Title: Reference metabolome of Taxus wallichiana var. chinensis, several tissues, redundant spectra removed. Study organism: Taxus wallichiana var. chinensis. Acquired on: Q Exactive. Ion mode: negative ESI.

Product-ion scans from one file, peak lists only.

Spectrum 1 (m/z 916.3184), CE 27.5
916.3178 100
222.0773 38
121.0296 17
72.9932 10
176.0721 5
103.0984 3
446.2014 2
159.1842 2

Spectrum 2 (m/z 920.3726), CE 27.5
192.1031 100
121.0295 69
734.3152 13
211.1342 13

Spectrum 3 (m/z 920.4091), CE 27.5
121.0295 100
115.0763 28
292.1550 22
274.1447 18
128.1087 13
708.3439 9
800.3651 9
176.0723 8
72.9931 4

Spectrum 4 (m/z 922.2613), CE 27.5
116.9286 100
99.9258 4

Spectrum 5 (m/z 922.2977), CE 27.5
116.9286 100
99.9258 5

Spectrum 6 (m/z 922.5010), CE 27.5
862.5145 100
255.2326 29
402.1648 28
223.1334 27

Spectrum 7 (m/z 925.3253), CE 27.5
121.0295 100
122.0325 18
526.2142 13
113.0566 12
390.3959 11

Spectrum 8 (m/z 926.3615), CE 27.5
121.0295 100
806.3220 23
319.1551 20
525.2124 20
134.0612 14
671.2547 9
280.0979 6
119.0502 6

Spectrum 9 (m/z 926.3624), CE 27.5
121.0295 100
525.2131 54
319.1549 24
926.3700 5
806.3210 4

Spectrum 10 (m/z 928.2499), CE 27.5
116.9285 100
99.9258 5

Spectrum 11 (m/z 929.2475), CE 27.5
639.1576 100
330.0382 86
331.0461 34
315.0148 29
245.0933 7
316.0218 6
203.0829 6

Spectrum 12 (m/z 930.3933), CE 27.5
121.0295 100
284.1292 34
525.2132 27
319.1566 21
176.0714 16
810.3489 13
671.2515 7
702.2957 7
81.0709 6
194.0827 6
